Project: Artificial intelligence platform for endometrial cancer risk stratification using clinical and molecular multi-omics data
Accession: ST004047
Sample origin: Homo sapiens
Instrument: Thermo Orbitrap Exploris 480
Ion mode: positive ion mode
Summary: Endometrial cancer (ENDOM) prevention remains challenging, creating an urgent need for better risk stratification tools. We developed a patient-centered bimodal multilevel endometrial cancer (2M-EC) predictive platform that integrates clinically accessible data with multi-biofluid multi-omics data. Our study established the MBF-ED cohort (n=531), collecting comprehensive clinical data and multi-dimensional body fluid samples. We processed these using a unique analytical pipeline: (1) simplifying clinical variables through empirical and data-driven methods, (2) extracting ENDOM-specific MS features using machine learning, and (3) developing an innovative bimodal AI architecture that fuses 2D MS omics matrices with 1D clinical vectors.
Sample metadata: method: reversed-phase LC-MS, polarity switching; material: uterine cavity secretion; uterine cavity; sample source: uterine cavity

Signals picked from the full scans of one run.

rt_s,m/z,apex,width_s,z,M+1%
651,477.342,1.2e6,4,-,-
651,388.790,1.2e6,3,-,-
651,861.624,1.2e6,3,-,-
651,897.613,1.1e6,6,-,-
651,696.437,1.1e6,4,-,-
651,792.568,1.1e6,2,-,-
651,617.937,1.1e6,3,-,-
651,86.398,9.5e5,3,-,-
651,704.515,9.4e5,3,-,-
651,254.983,9.0e5,9,-,-
651,553.443,9.0e5,5,-,-
652,154.120,4.2e6,11,-,-
652,228.984,1.2e6,7,-,-
652,103.087,1.1e6,19,-,-
652,577.371,4.1e6,6,-,-
652,349.183,9.9e5,3,-,-
652,371.228,8.1e5,5,-,-
653,104.992,7.6e6,9,-,-
653,140.105,6.4e6,11,-,-
653,186.995,3.7e6,18,-,-
653,311.270,2.7e6,3,-,-
653,261.131,1.3e6,24,-,-
653,305.157,1.3e6,5,-,-
653,118.086,1.1e6,4,-,-
653,327.201,1.0e6,8,-,-
653,450.019,9.5e5,11,-,-
653,164.930,9.4e5,7,-,-
653,393.210,8.1e5,3,-,-
653,369.322,8.0e5,2,-,-
654,102.125,1.0e6,5,-,-
654,128.954,8.4e5,7,-,-
655,75.055,7.8e6,6,-,-
655,268.999,3.9e6,22,-,-
656,74.060,5.2e6,9,-,-
658,329.007,1.0e6,11,1,24
658,203.113,8.2e5,10,-,-
658,98.975,1.1e7,3,-,-
658,184.082,3.7e6,11,1,10
658,247.004,2.9e6,14,1,16
658,124.024,2.4e6,19,-,-
658,165.051,2.2e6,14,1,14
658,160.046,1.1e6,34,-,-
660,82.537,2.5e6,5,-,-
660,322.990,1.6e6,19,-,-
660,304.970,1.1e6,14,-,-
660,282.014,8.4e5,15,-,-
660,180.979,8.9e6,18,1,5
660,90.526,3.5e6,29,-,-
660,181.029,3.5e6,11,-,-
660,200.060,3.1e6,11,1,7
660,158.049,2.8e6,10,1,6
660,420.971,2.8e6,17,1,12
660,297.991,1.5e6,11,1,10
660,154.977,9.0e5,10,-,-
660,426.988,8.4e5,15,-,-
661,98.975,1.3e7,5,-,-
661,158.013,1.3e7,25,1,5
661,404.993,1.0e6,14,1,22
661,502.974,1.0e6,14,-,-
661,380.956,9.5e5,13,-,-
661,112.979,9.1e5,12,-,-
662,344.985,7.0e6,18,-,-
662,338.968,5.5e6,17,1,9
662,198.989,3.2e6,17,1,5
662,256.965,2.8e6,34,1,8
662,195.989,1.4e6,44,-,-
662,176.023,1.2e6,24,-,-
662,104.992,7.1e6,19,-,-
662,97.991,2.0e6,37,-,-
662,199.001,1.5e6,11,-,-
662,190.012,1.5e6,9,-,-
662,280.955,9.3e5,11,-,-
662,155.013,8.8e5,30,-,-
663,158.973,1.2e6,23,-,-
663,176.983,8.5e5,24,-,-
663,139.988,8.2e5,13,-,-
664,70.013,3.1e6,8,-,-
665,99.512,1.4e6,23,-,-
668,104.107,2.0e6,14,-,-
669,277.993,1.2e6,35,-,-
670,81.521,9.0e5,33,-,-
671,82.537,2.3e6,30,-,-
674,98.975,1.4e7,8,-,-
674,79.018,6.9e6,17,-,-
674,70.013,4.0e6,3,-,-
676,71.029,1.6e6,22,-,-
679,70.013,4.3e6,4,-,-
680,79.018,7.5e6,19,-,-
680,88.023,1.6e6,22,-,-
681,71.029,2.0e6,7,-,-
681,113.986,1.3e6,23,-,-
682,124.024,2.1e6,30,-,-
687,104.992,3.3e6,13,1,3
688,70.013,4.3e6,5,-,-
693,70.013,4.0e6,13,-,-
697,79.018,6.3e6,6,-,-
697,88.023,1.4e6,7,-,-
700,104.992,2.9e6,3,-,-
706,732.547,1.1e6,3,-,-
706,776.573,8.3e5,3,-,-
707,79.018,5.6e6,13,-,-
707,88.023,1.3e6,7,-,-
709,88.023,1.2e6,6,-,-
710,104.992,3.0e6,13,1,3
717,79.018,4.6e6,5,-,-
717,104.992,2.8e6,3,-,-
